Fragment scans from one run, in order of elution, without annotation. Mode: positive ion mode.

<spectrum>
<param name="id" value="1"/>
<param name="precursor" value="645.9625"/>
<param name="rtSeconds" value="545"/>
<mzs>101.0922 107.9669 109.1028 117.0931 119.0684 173.1524 237.0780 240.8596 246.2365 344.2306 497.3377 519.3333 547.9155 561.4485 597.4125 601.4526 627.4669 627.6019 628.4819 637.4427 637.9288 642.4634 642.9340 643.2580 643.4980</mzs>
<intensities>0.55 0.50 0.48 0.60 0.48 1.00 0.36 0.50 0.45 0.55 0.93 0.48 0.48 0.48 0.48 0.45 0.40 0.48 0.38 0.90 0.36 0.86 0.52 0.45 0.40</intensities>
</spectrum>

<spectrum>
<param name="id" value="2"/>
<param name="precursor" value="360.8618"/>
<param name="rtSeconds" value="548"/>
<mzs>105.0345 107.9677 135.1125 159.9714 163.0749 164.0819 192.9395 223.0908 226.9521 256.9066 262.1883 279.1922 297.2340 299.1325 343.1474 345.1530 359.1101</mzs>
<intensities>0.26 0.07 0.07 0.08 1.00 0.18 0.08 0.07 0.09 0.07 0.07 0.07 0.06 0.08 0.06 0.06 0.06</intensities>
</spectrum>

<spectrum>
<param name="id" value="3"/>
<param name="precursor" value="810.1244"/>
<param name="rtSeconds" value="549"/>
<mzs>115.1130 117.0889 118.0984 135.1011 173.1561 215.1628 231.1974 232.2036 233.1751 243.9456 256.2413 261.1690 282.1168 289.2338 358.2848 395.7653 425.2016 507.4004 551.4951 641.4588 662.5565 676.0374 697.4711 806.6901 808.0968 808.3003 808.4077 810.1178</mzs>
<intensities>0.12 0.15 0.07 0.07 0.18 0.07 0.08 0.06 0.08 0.06 0.06 0.08 0.07 0.06 0.06 0.06 0.06 0.06 0.06 0.09 0.06 0.07 0.06 0.09 0.08 0.06 0.11 1.00</intensities>
</spectrum>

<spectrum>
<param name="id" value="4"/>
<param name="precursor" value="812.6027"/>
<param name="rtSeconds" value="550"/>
<mzs>115.1109 117.0868 118.0942 159.1403 173.1550 174.1641 214.1492 231.1627 231.1980 255.1573 269.7235 282.2438 289.2340 371.2363 386.3183 503.3586 561.5416 671.7231 801.6046 802.0858 804.6703 809.6170 809.9368 810.0291 810.1220 810.3016 810.6174 812.5975</mzs>
<intensities>0.17 0.11 0.06 0.08 0.11 0.05 0.06 0.06 0.10 0.06 0.06 0.06 0.06 0.08 0.06 0.06 0.06 0.06 0.09 0.08 0.06 0.69 0.06 0.06 0.55 0.06 0.58 1.00</intensities>
</spectrum>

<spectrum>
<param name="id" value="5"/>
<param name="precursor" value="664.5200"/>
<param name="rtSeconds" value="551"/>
<mzs>96.0863 117.0926 132.9880 141.1194 159.1453 173.1515 193.1965 214.1549 233.1743 233.2348 241.1991 271.1227 299.2428 299.8174 327.7595 346.7951 385.2755 386.3217 425.2180 613.1423 649.5762 656.0004 656.4954 658.4790 658.9893 662.4675 662.5595 664.5107</mzs>
<intensities>0.07 0.06 0.07 0.06 0.07 0.09 0.05 0.06 0.11 0.06 0.07 0.05 0.06 0.06 0.06 0.06 0.05 0.06 0.06 0.07 0.06 0.09 0.11 0.06 0.05 0.06 0.06 1.00</intensities>
</spectrum>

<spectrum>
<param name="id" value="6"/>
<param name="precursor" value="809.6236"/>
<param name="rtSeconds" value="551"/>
<mzs>116.1148 117.0914 118.0919 173.1541 174.1520 178.0950 185.1332 189.1502 231.1960 243.1854 281.2492 311.2221 323.2900 339.2944 369.2659 402.1747 449.3413 485.3431 561.3943 729.6151 768.8813 801.0680 801.5963 802.6296 804.2151 806.6872 807.5229 809.6169</mzs>
<intensities>0.09 0.09 0.06 0.30 0.06 0.06 0.07 0.05 0.12 0.06 0.06 0.06 0.06 0.06 0.06 0.06 0.07 0.07 0.05 0.07 0.06 0.05 0.09 0.06 0.06 0.05 0.09 1.00</intensities>
</spectrum>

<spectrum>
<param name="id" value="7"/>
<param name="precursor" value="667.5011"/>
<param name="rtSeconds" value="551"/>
<mzs>115.0802 133.0843 165.0913 173.1551 182.0944 213.1698 214.1579 258.9760 269.7201 289.2284 291.1949 299.2428 301.7103 328.2672 384.3784 561.3953 622.4076 655.9906 657.0054 657.4998 659.4793 659.9767 664.1951 664.5113 664.6641 665.0115 665.5153 665.7947</mzs>
<intensities>0.08 0.16 0.09 0.13 0.08 0.10 0.08 0.09 0.08 0.08 0.08 0.08 0.08 0.10 0.08 0.11 0.08 0.17 0.15 0.08 0.09 0.08 0.09 0.81 0.09 1.00 0.47 0.08</intensities>
</spectrum>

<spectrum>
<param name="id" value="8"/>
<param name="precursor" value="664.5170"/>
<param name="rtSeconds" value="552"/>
<mzs>115.1106 116.1105 117.0913 134.1184 173.1513 241.2052 282.2770 299.7485 329.2549 356.7960 386.2985 405.3147 414.8319 429.2739 495.2581 598.4719 618.9254 655.9969 656.4958 657.0079 657.4637 658.9846 661.4616 662.7457 664.5087</mzs>
<intensities>0.13 0.05 0.04 0.03 0.08 0.03 0.03 0.03 0.03 0.03 0.05 0.03 0.03 0.04 0.03 0.03 0.03 0.06 0.07 0.04 0.03 0.04 0.03 0.03 1.00</intensities>
</spectrum>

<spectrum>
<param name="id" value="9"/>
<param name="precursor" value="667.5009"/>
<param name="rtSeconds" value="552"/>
<mzs>115.1133 117.0917 161.1429 165.1347 173.1547 175.1292 195.1385 203.1567 233.1793 365.7727 375.3268 429.2803 538.4395 598.7346 620.4399 651.6400 656.0005 656.4998 656.9925 657.4899 658.4670 658.9759 663.3447 664.1882 664.5098 665.0133 665.5128 667.4910</mzs>
<intensities>0.09 0.16 0.05 0.05 0.07 0.06 0.06 0.06 0.05 0.05 0.06 0.06 0.06 0.05 0.05 0.06 0.15 0.14 0.06 0.06 0.12 0.06 0.06 0.06 0.86 1.00 0.48 0.78</intensities>
</spectrum>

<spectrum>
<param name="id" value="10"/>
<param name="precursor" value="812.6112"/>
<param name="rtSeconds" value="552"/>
<mzs>95.0853 115.1102 157.1202 173.1539 175.1334 231.1964 232.1823 233.1740 243.1761 269.7201 289.2473 309.2156 347.2358 364.7791 365.1361 444.3652 445.3195 473.8487 544.3793 780.6711 802.1000 806.0181 808.0627 808.6279 808.7380 809.6152 810.1142 810.6156</mzs>
<intensities>0.07 0.17 0.08 0.23 0.13 0.10 0.08 0.12 0.07 0.07 0.09 0.07 0.09 0.07 0.08 0.07 0.09 0.08 0.11 0.07 0.10 0.08 0.07 0.08 0.15 0.91 0.90 1.00</intensities>
</spectrum>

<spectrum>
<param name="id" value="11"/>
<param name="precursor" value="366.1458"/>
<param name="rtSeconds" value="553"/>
<mzs>152.0995 184.9844 227.0010 282.8452 284.2914</mzs>
<intensities>0.87 0.91 1.00 0.83 0.96</intensities>
</spectrum>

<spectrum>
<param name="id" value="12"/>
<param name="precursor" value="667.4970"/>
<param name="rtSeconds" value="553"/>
<mzs>115.1127 117.0897 173.1530 175.1295 176.1370 231.1970 233.1764 251.1826 269.7123 270.2220 289.2354 291.2167 298.7390 327.7586 385.7999 503.3197 655.9975 656.5010 656.9987 658.4717 658.9684 659.4778 664.4357 664.5095 665.0108 665.4236 665.5132 667.4880</mzs>
<intensities>0.06 0.06 0.12 0.03 0.03 0.04 0.05 0.02 0.03 0.03 0.04 0.03 0.02 0.03 0.03 0.02 0.12 0.07 0.08 0.08 0.06 0.04 0.02 1.00 0.82 0.03 0.49 0.81</intensities>
</spectrum>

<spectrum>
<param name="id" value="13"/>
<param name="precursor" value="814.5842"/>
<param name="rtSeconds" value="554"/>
<mzs>115.1151 173.1526 173.1758 174.1573 227.1298 231.1979 233.1878 251.1997 272.1876 311.2957 365.1385 387.2290 447.2953 504.3684 537.4342 560.4016 619.4300 659.4638 793.5586 801.6271 810.1537 810.6177 811.6195 812.0954 812.3522 812.5981 812.8693 813.0097</mzs>
<intensities>0.11 0.18 0.08 0.10 0.06 0.10 0.07 0.06 0.07 0.07 0.12 0.06 0.10 0.06 0.06 0.07 0.06 0.07 0.07 0.07 0.08 0.14 0.19 0.77 0.07 1.00 0.07 0.09</intensities>
</spectrum>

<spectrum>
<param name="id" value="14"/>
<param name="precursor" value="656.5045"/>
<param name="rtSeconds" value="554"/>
<mzs>108.0876 115.1117 117.0906 118.0919 157.1252 173.1528 174.1595 231.1953 232.1824 243.1731 269.7213 270.2363 278.7343 289.2406 298.7399 300.8821 301.2248 308.2411 309.2866 327.7603 328.2624 349.2617 356.7784 357.7833 531.9041 561.4377 568.9435 656.4980</mzs>
<intensities>0.10 0.20 0.12 0.08 0.08 0.33 0.17 0.28 0.11 0.13 0.17 0.10 0.11 0.12 0.20 0.08 0.09 0.09 0.13 0.14 0.14 0.09 0.26 0.12 0.11 0.09 0.09 1.00</intensities>
</spectrum>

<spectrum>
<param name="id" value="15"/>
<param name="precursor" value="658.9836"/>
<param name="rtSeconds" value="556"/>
<mzs>115.1113 117.0700 117.0914 137.1306 173.1525 174.1552 175.1325 231.1944 232.2035 233.1750 241.1971 243.1772 269.7211 270.2263 272.1940 283.2632 289.2400 291.2227 298.7418 301.7170 309.2828 327.7616 328.2613 407.2901 655.9969 656.4958 657.0037 658.9786</mzs>
<intensities>0.23 0.08 0.27 0.08 0.39 0.08 0.09 0.15 0.08 0.26 0.15 0.11 0.15 0.22 0.12 0.10 0.17 0.11 0.13 0.08 0.09 0.17 0.11 0.08 1.00 0.37 0.23 0.17</intensities>
</spectrum>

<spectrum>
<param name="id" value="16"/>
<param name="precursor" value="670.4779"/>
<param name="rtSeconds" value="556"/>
<mzs>115.1116 116.1133 117.0909 157.1226 173.1522 185.1375 214.1548 231.1936 243.1743 272.1979 301.2210 301.7170 429.2847 445.3170 488.3327 601.4228 617.4126 658.4758 658.9718 659.4787 666.3712 666.5114 666.9886 667.3312 667.4907 667.9921 668.0947 668.4907</mzs>
<intensities>0.08 0.03 0.02 0.02 0.08 0.02 0.08 0.05 0.04 0.02 0.03 0.03 0.02 0.02 0.03 0.02 0.02 0.04 0.06 0.04 0.02 0.03 1.00 0.03 0.88 0.61 0.02 0.26</intensities>
</spectrum>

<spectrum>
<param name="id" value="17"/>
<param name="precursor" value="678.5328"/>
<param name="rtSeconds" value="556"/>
<mzs>109.0611 115.1142 117.0893 141.1135 173.1500 218.9194 243.1759 251.1743 255.2310 337.1037 344.2633 365.1419 366.1348 495.2708 522.7724 658.4861 663.4526 670.4189 671.0165 674.9765 675.4810 675.5592 675.9733 676.3881 676.4705 676.5872 676.9717 678.5247</mzs>
<intensities>0.07 0.08 0.11 0.08 0.08 0.07 0.08 0.07 0.09 0.13 0.08 0.22 0.11 0.11 0.07 0.09 0.15 0.10 0.12 0.27 0.31 0.10 0.29 0.08 0.11 0.10 0.08 1.00</intensities>
</spectrum>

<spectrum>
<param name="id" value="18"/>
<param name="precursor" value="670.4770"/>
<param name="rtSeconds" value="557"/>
<mzs>115.1119 117.0910 173.1521 214.1576 231.1990 243.1787 301.2155 429.2768 446.3105 658.4730 658.9761 659.4760 666.9877 667.4891 667.9906 668.4912 670.4676</mzs>
<intensities>0.06 0.02 0.09 0.03 0.02 0.03 0.03 0.04 0.02 0.02 0.03 0.04 0.78 1.00 0.56 0.17 0.22</intensities>
</spectrum>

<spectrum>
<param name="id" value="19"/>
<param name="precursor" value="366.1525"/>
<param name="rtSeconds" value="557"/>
<mzs>129.9923 158.9629 244.0913 348.3070 363.2728</mzs>
<intensities>0.77 0.60 0.70 0.83 1.00</intensities>
</spectrum>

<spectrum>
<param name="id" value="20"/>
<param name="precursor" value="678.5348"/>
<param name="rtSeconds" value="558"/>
<mzs>115.1143 117.0851 173.1521 183.1744 233.1710 233.2226 238.2470 280.2606 309.7157 337.1054 343.9722 365.1356 366.1401 377.2003 429.0556 495.2712 551.3303 581.3829 658.4227 659.4587 670.0196 670.5224 674.5079 674.9713 675.4659 675.9743 676.4197 676.4693</mzs>
<intensities>0.43 0.30 0.38 0.28 0.48 0.32 0.28 0.35 0.33 0.54 0.29 0.62 0.48 0.30 0.29 0.66 0.33 0.29 0.32 0.29 0.53 0.39 0.43 0.85 1.00 0.62 0.30 0.53</intensities>
</spectrum>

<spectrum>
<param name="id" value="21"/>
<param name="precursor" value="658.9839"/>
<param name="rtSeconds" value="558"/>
<mzs>115.1119 117.0910 173.1553 174.1528 175.1327 231.1947 233.1760 243.1761 269.7177 270.2253 272.6969 275.1839 289.2380 298.7444 299.2349 301.2129 307.2469 309.2752 327.7624 356.7866 357.2841 385.8060 405.3167 414.8226 475.3343 655.9976 656.4942 657.0004</mzs>
<intensities>0.59 0.24 0.74 0.21 0.14 0.40 0.30 0.21 0.22 0.11 0.10 0.10 0.11 0.26 0.18 0.20 0.10 0.11 0.15 0.16 0.13 0.14 0.11 0.14 0.10 1.00 0.74 0.45</intensities>
</spectrum>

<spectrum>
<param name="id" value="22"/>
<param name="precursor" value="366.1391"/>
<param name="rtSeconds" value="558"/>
<mzs>123.9375 143.0912 150.1102 176.9347 244.1008 366.1389</mzs>
<intensities>0.12 0.11 0.14 0.13 0.15 1.00</intensities>
</spectrum>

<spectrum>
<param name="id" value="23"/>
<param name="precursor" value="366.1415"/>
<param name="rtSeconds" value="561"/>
<mzs>129.9879 231.0750 236.9324 243.1014 267.1696 366.1396</mzs>
<intensities>0.12 0.14 0.14 0.11 0.14 1.00</intensities>
</spectrum>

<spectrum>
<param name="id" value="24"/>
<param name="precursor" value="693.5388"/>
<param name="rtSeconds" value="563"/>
<mzs>117.0918 173.1503 175.1650 205.1113 223.1151 231.1930 242.8820 249.1624 261.7094 264.2727 289.2512 306.2690 330.7470 371.2474 385.8069 395.2993 420.6516 503.3544 525.3771 544.4869 600.8195 650.6569 676.6677 685.0239 685.5180 685.8384 691.5099 693.5344</mzs>
<intensities>0.17 0.16 0.06 0.07 0.06 0.06 0.06 0.06 0.07 0.06 0.07 0.09 0.08 0.10 0.06 0.06 0.06 0.06 0.06 0.07 0.07 0.06 0.07 0.17 0.11 0.06 0.09 1.00</intensities>
</spectrum>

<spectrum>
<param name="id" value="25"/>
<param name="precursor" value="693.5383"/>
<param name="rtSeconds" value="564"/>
<mzs>107.9658 115.1101 117.0927 119.0880 173.1534 174.1572 175.1366 176.1356 177.1466 185.1523 233.1851 241.2024 252.1905 269.7099 290.7306 294.1850 327.7707 356.7841 418.8022 519.3382 542.4659 560.9203 634.8452 685.0234 685.5184 686.0135 691.5266 693.5315</mzs>
<intensities>0.04 0.10 0.04 0.04 0.10 0.06 0.07 0.04 0.04 0.04 0.04 0.06 0.04 0.05 0.04 0.04 0.04 0.05 0.04 0.04 0.04 0.04 0.05 0.11 0.08 0.04 0.15 1.00</intensities>
</spectrum>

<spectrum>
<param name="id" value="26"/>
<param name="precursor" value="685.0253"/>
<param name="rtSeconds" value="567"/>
<mzs>99.0853 115.1106 117.0905 173.1538 174.1577 231.1960 232.1955 233.1726 243.1749 265.9588 269.7205 270.2175 289.2445 291.2084 298.7503 327.7600 328.2635 330.2333 356.7916 386.8067 596.4843 615.4845 664.4579 669.5302 676.8491 682.5336 682.6116 683.4886</mzs>
<intensities>0.26 0.50 0.45 1.00 0.25 0.49 0.60 0.55 0.28 0.44 0.46 0.47 0.37 0.26 0.36 0.34 0.36 0.37 0.28 0.27 0.33 0.28 0.28 0.32 0.25 0.28 0.42 0.33</intensities>
</spectrum>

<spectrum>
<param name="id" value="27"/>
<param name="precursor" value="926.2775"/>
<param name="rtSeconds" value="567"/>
<mzs>177.9862 225.0394 229.9206 236.9636 248.9151 250.9288 281.0488 299.0636 321.9344 355.0703 371.1001 372.1021 373.0951 429.0861 433.9474 434.9441 445.1161 446.1247 454.9257 565.9689 657.9791 677.9783 789.9923 790.9996 891.2097 922.0085 923.0072 924.0121</mzs>
<intensities>0.10 0.13 0.13 0.12 0.13 0.10 0.21 0.20 0.12 0.39 0.40 0.12 0.12 0.14 0.11 0.13 0.25 0.10 0.12 0.21 0.14 0.22 0.22 0.19 0.13 1.00 0.71 0.22</intensities>
</spectrum>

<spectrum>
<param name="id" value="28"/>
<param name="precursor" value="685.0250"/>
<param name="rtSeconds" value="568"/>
<mzs>115.1103 117.0910 118.0898 173.1541 175.1298 231.1961 233.1753 241.1960 250.2072 269.7194 289.2350 298.7452 299.7452 301.7104 309.2321 330.7972 336.7613 339.7414 359.2602 385.7986 385.8260 502.4060 665.4563 676.2029 677.8428 683.1588 683.5043 685.0212</mzs>
<intensities>0.21 0.17 0.10 0.80 0.18 0.53 0.20 0.10 0.16 0.33 0.16 0.27 0.10 0.10 0.09 0.09 0.11 0.11 0.21 0.11 0.09 0.11 0.12 0.10 0.11 0.10 0.14 1.00</intensities>
</spectrum>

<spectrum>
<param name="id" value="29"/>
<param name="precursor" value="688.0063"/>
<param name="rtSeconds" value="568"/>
<mzs>115.1131 117.0915 173.1538 177.1438 214.1561 231.1959 233.1751 241.0691 241.2085 243.1809 269.7224 270.2167 298.7405 299.2481 301.2194 301.2892 311.2959 327.7603 385.8026 405.3210 429.2780 485.3332 598.4429 685.0175 685.5242 685.6483 686.0245 687.9983</mzs>
<intensities>0.22 0.16 0.19 0.09 0.14 0.18 0.37 0.13 0.17 0.17 0.11 0.14 0.14 0.09 0.09 0.09 0.13 0.23 0.09 0.10 0.09 0.09 0.09 1.00 0.89 0.11 0.20 0.19</intensities>
</spectrum>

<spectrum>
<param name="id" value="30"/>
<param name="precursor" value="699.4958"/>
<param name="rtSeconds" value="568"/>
<mzs>115.1121 116.1148 117.0901 173.1541 185.1323 214.1557 272.1943 301.2189 330.2366 371.2470 387.2787 429.2849 487.3280 543.3828 617.4046 679.4578 687.4990 687.5142 688.0003 688.9835 695.5461 696.0094 696.5104 696.7114 697.0106 697.1028 697.5148 699.4875</mzs>
<intensities>0.04 0.03 0.04 0.05 0.03 0.03 0.06 0.03 0.03 0.04 0.02 0.03 0.02 0.02 0.03 0.02 0.05 0.02 0.05 0.02 0.04 0.85 1.00 0.02 0.62 0.02 0.28 0.23</intensities>
</spectrum>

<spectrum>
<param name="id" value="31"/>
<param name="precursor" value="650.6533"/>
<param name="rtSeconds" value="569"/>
<mzs>109.1070 135.1196 147.1171 173.1472 177.0856 201.1188 207.1005 215.7699 236.2353 252.2696 254.1579 256.2383 264.2682 265.2717 283.2769 335.1872 337.1071 337.2724 372.2176 595.2957 609.4756 614.6232 615.6272 618.5006 632.6355 633.6334 634.6323 648.4251</mzs>
<intensities>0.10 0.08 0.09 0.10 0.09 0.10 0.08 0.08 0.16 0.08 0.11 0.08 1.00 0.38 0.08 0.08 0.19 0.09 0.08 0.08 0.08 0.12 0.16 0.09 0.90 0.59 0.11 0.13</intensities>
</spectrum>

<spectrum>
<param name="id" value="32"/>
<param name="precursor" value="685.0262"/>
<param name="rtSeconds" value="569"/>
<mzs>115.0760 117.0926 173.1536 174.1529 175.1323 231.1948 233.1753 243.1687 250.1989 251.1950 269.7176 272.2010 298.7393 301.2203 311.2188 328.2636 347.2775 356.7801 357.2884 358.1871 386.3323 407.2665 427.3022 510.8864 569.9399 570.4052 598.4611 685.0161</mzs>
<intensities>0.08 0.10 0.44 0.13 0.12 0.19 0.14 0.08 0.10 0.09 0.14 0.13 0.21 0.08 0.10 0.19 0.12 0.09 0.12 0.09 0.08 0.09 0.10 0.08 0.08 0.09 0.08 1.00</intensities>
</spectrum>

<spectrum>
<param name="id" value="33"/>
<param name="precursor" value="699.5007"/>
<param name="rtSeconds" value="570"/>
<mzs>115.1115 173.1528 214.1553 231.1951 272.1920 687.5013 687.9963 696.0103 696.5134 697.0129 697.5146 699.4922</mzs>
<intensities>0.03 0.05 0.02 0.02 0.02 0.02 0.02 0.57 1.00 0.42 0.18 0.23</intensities>
</spectrum>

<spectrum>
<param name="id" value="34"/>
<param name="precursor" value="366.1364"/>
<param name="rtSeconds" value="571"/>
<mzs>129.9862 150.9809 223.0641 243.0997 295.1331 347.3282 366.1367</mzs>
<intensities>0.20 0.14 0.17 0.39 0.16 0.15 1.00</intensities>
</spectrum>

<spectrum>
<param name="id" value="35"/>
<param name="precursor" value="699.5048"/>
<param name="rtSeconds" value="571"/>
<mzs>115.1108 173.1536 174.1587 214.1548 231.1941 272.2009 272.6993 330.2346 369.2608 445.3171 688.0009 688.4977 695.5258 696.0101 696.5100 697.0112 697.5107</mzs>
<intensities>0.02 0.09 0.03 0.03 0.05 0.03 0.02 0.02 0.02 0.02 0.03 0.02 0.04 0.76 1.00 0.62 0.19</intensities>
</spectrum>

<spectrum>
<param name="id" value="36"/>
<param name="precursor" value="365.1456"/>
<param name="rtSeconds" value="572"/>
<mzs>106.0385 117.0548 151.1005 158.9606 243.0969 267.2114 362.1859 363.2118</mzs>
<intensities>0.68 0.65 0.54 0.49 1.00 0.54 0.62 0.46</intensities>
</spectrum>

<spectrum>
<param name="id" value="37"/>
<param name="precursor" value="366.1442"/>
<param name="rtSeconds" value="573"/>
<mzs>107.0934 121.0986 141.1135 156.0775 179.0910 243.0977 244.1036 311.1269 323.2466</mzs>
<intensities>0.96 0.85 0.96 0.77 1.00 0.73 0.73 0.85 0.77</intensities>
</spectrum>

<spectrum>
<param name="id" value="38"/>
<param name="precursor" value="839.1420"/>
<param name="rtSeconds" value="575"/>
<mzs>115.1102 117.0914 127.0781 155.1057 157.1253 173.1531 174.1575 175.1339 186.1274 215.1308 231.1980 289.2340 299.2017 299.9346 620.4354 642.5221 670.1576 696.3798 772.5688 791.2144 830.6387 835.6693 836.0336 836.5612 836.6498 837.3262 837.5994 839.1379</mzs>
<intensities>0.05 0.11 0.06 0.08 0.05 0.13 0.06 0.05 0.05 0.05 0.10 0.06 0.05 0.06 0.05 0.05 0.05 0.05 0.05 0.07 0.07 0.08 0.13 0.07 0.07 0.05 0.09 1.00</intensities>
</spectrum>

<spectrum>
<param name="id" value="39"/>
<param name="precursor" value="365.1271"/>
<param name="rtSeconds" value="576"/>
<mzs>129.9868 158.9623 243.0996 253.8696 363.2153</mzs>
<intensities>0.25 0.33 1.00 0.25 0.33</intensities>
</spectrum>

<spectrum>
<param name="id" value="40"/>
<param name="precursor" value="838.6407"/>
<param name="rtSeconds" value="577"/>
<mzs>107.9615 113.0587 114.0629 115.1127 116.1212 117.0898 133.0936 173.1512 174.1608 175.1275 195.1496 233.1739 289.2321 339.2137 405.3345 422.2834 521.9004 522.4456 532.2615 556.5302 614.4917 616.4943 686.5507 830.6379 836.2858 836.9759 837.0162 838.6325</mzs>
<intensities>0.05 0.05 0.04 0.06 0.04 0.05 0.06 0.11 0.04 0.04 0.05 0.10 0.04 0.05 0.05 0.05 0.04 0.05 0.05 0.04 0.05 0.05 0.04 0.04 0.05 0.05 0.07 1.00</intensities>
</spectrum>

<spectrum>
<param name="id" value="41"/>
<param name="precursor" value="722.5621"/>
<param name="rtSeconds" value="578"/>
<mzs>117.0893 173.1530 244.1658 261.7216 290.7265 291.2182 312.2186 350.2533 381.2039 445.8664 503.3638 532.3895 579.3563 680.4479 680.4946 705.4991 714.0363 714.5391 715.0462 715.2770 716.2634 716.5115 719.3010 719.5314 719.6544 719.7717</mzs>
<intensities>0.52 0.68 0.30 0.34 0.30 0.33 0.29 0.32 0.30 0.33 0.30 0.33 0.32 0.30 0.33 0.53 1.00 0.75 0.59 0.36 0.30 0.56 0.41 0.36 0.32 0.32</intensities>
</spectrum>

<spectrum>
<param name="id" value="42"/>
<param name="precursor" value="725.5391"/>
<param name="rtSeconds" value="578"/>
<mzs>99.0772 100.0791 115.1098 117.0905 119.0855 173.1533 174.1567 214.1576 233.1750 253.0683 269.2596 281.2422 289.2402 327.7647 396.7820 580.3592 689.2407 714.0356 714.5310 716.5192 717.0274 722.3288 722.5524 723.0519 723.3476 723.5541 723.8526 725.5311</mzs>
<intensities>0.07 0.07 0.11 0.12 0.07 0.16 0.07 0.12 0.11 0.07 0.07 0.07 0.07 0.09 0.07 0.08 0.08 0.14 0.10 0.08 0.10 0.11 0.92 1.00 0.08 0.61 0.07 0.77</intensities>
</spectrum>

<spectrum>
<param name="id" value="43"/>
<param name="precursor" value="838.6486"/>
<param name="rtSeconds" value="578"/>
<mzs>99.0832 115.1110 117.0898 137.1305 159.1451 173.1534 174.1608 175.1334 179.0007 231.1925 233.1799 273.2018 289.2421 349.2538 370.2666 414.8183 439.3123 673.6297 713.6030 779.3960 801.1704 830.1420 830.9409 831.1207 834.6165 835.5471 835.6324 836.6219</mzs>
<intensities>0.34 0.58 0.52 0.32 0.45 0.79 1.00 0.63 0.45 0.39 0.71 0.34 0.56 0.31 0.34 0.37 0.31 0.55 0.32 0.35 0.32 0.32 0.32 0.39 0.32 0.48 0.37 0.32</intensities>
</spectrum>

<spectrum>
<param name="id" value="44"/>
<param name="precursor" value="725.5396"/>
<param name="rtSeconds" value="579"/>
<mzs>115.1120 117.0924 125.1311 173.1536 175.1357 231.1976 232.2042 233.1772 269.7232 356.7771 365.7859 414.8237 472.8796 473.3510 484.6642 579.3693 714.0440 714.4695 714.5400 716.5054 717.0298 721.3199 722.0516 722.3223 722.5516 723.0543 723.5544 725.5323</mzs>
<intensities>0.12 0.11 0.03 0.13 0.03 0.03 0.04 0.05 0.04 0.04 0.04 0.03 0.03 0.03 0.03 0.04 0.07 0.03 0.08 0.05 0.05 0.04 0.05 0.04 1.00 0.96 0.51 0.71</intensities>
</spectrum>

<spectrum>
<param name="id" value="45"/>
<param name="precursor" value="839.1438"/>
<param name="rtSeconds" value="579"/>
<mzs>115.1158 157.1201 173.1535 231.1948 243.1760 269.7232 289.2438 291.2269 313.1997 323.1179 324.1305 347.2838 369.2772 373.0807 405.3184 429.2737 443.8455 479.2824 482.7053 485.3516 503.4043 560.2791 672.6332 704.6245 817.4599 836.6973 837.5660 839.1365</mzs>
<intensities>0.09 0.09 0.39 0.12 0.14 0.13 0.10 0.10 0.10 0.09 0.10 0.10 0.12 0.09 0.10 0.10 0.11 0.09 0.09 0.09 0.09 0.09 0.10 0.09 0.10 0.12 0.12 1.00</intensities>
</spectrum>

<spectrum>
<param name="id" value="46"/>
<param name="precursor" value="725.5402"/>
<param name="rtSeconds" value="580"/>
<mzs>115.1121 117.0912 173.1532 174.1562 231.1985 269.7233 387.2722 714.0394 714.5461 715.0499 722.3258 722.5521 723.0560 723.5540 725.5314</mzs>
<intensities>0.05 0.08 0.09 0.02 0.04 0.02 0.02 0.06 0.09 0.03 0.03 1.00 0.70 0.58 0.68</intensities>
</spectrum>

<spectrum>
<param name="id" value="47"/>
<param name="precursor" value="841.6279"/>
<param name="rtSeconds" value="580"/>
<mzs>101.1021 108.0876 115.0753 115.1120 117.0894 151.0226 160.1425 173.1534 174.1584 231.1915 232.2005 233.1752 240.1226 289.2374 298.7339 375.2383 386.3063 405.3230 588.4464 655.5283 677.5734 728.4905 764.5047 838.3455 838.6360 838.9788 839.1392 839.6357</mzs>
<intensities>0.07 0.08 0.13 0.08 0.08 0.07 0.07 0.19 0.12 0.12 0.07 0.13 0.07 0.09 0.09 0.07 0.08 0.08 0.07 0.08 0.07 0.08 0.07 0.07 0.89 0.07 1.00 0.63</intensities>
</spectrum>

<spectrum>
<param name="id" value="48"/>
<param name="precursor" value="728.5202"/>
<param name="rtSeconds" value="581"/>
<mzs>115.1118 116.1147 117.0906 173.1530 174.1563 231.1946 243.1782 314.2032 330.2438 369.2759 371.2350 445.3083 457.3158 675.3389 723.9543 724.5728 724.9332 725.0278 725.5300 726.0341 726.5285 728.5124</mzs>
<intensities>0.07 0.02 0.03 0.03 0.04 0.03 0.02 0.02 0.04 0.03 0.05 0.02 0.02 0.02 0.02 0.03 0.02 0.43 1.00 0.50 0.19 0.30</intensities>
</spectrum>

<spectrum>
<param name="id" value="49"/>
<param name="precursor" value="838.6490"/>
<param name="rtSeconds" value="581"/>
<mzs>103.0787 115.0758 115.1099 117.0883 173.1533 175.1320 185.1303 231.1997 233.1708 234.1830 315.8758 319.3091 348.1660 444.8176 480.3012 504.8057 536.4662 543.3815 609.7789 650.9037 728.0095 783.1917 799.5001 805.0807 830.6208 836.3138 836.5761 838.6387</mzs>
<intensities>0.06 0.12 0.17 0.06 0.21 0.06 0.06 0.11 0.11 0.07 0.06 0.07 0.06 0.06 0.06 0.06 0.06 0.06 0.06 0.06 0.06 0.06 0.07 0.06 0.06 0.07 0.06 1.00</intensities>
</spectrum>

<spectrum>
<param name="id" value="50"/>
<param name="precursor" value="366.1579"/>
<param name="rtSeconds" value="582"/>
<mzs>137.0630 141.1075 245.1081</mzs>
<intensities>0.85 1.00 0.85</intensities>
</spectrum>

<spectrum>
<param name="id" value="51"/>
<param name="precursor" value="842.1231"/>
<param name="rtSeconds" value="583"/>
<mzs>115.1114 141.1170 173.1559 174.1566 175.1338 176.1158 205.1451 231.1987 241.2267 291.2168 299.1085 305.2081 341.2709 502.8335 543.3821 583.4026 672.6168 673.6663 685.3632 826.5572 830.1220 838.6367 838.9371 839.1363 839.6322 840.1434 840.5682 842.1171</mzs>
<intensities>0.31 0.10 0.18 0.13 0.11 0.10 0.09 0.34 0.09 0.11 0.09 0.10 0.09 0.09 0.11 0.09 0.09 0.09 0.09 0.09 0.09 0.74 0.09 0.92 1.00 0.42 0.09 0.58</intensities>
</spectrum>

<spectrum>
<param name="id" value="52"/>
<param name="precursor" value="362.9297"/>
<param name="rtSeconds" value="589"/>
<mzs>105.0332 106.0366 149.0621 158.9659 163.0753 164.0777 166.0839 226.9468 315.0886 319.2897</mzs>
<intensities>0.28 0.40 0.28 0.21 1.00 0.24 0.19 0.42 0.19 0.16</intensities>
</spectrum>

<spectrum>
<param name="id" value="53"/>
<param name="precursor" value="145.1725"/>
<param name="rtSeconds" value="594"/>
<mzs>97.9545 100.1126 103.9556 105.9548 115.9641 116.9721 117.9562 117.9796 121.9670 123.9654 127.0735 128.1425 131.9614 133.9606 145.1688</mzs>
<intensities>0.06 1.00 0.10 0.11 0.09 0.06 0.05 0.07 0.15 0.07 0.06 0.06 0.06 0.06 0.13</intensities>
</spectrum>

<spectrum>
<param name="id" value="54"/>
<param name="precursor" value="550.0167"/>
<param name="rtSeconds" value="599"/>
<mzs>115.9591 133.9694 166.9433 179.1764 360.9312 431.1005 452.9854 468.9492 501.7552 505.8652 508.9855 526.0244 526.9914 527.5011 527.9876 529.0005 530.8653 533.9942 537.0164 538.0089 538.5019 539.0042 539.4997 539.9904 540.4999 541.1461 546.0084 546.5289</mzs>
<intensities>0.14 0.25 0.10 0.09 0.09 0.10 0.11 0.10 0.10 0.09 0.14 0.11 1.00 0.16 0.10 0.10 0.10 0.13 0.12 0.15 0.45 0.18 0.11 0.10 0.13 0.10 0.10 0.09</intensities>
</spectrum>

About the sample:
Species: Homo sapiens
Instrument: maXis
Study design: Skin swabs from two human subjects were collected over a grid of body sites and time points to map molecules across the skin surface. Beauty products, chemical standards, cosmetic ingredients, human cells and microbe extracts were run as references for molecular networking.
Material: skin swab
Title: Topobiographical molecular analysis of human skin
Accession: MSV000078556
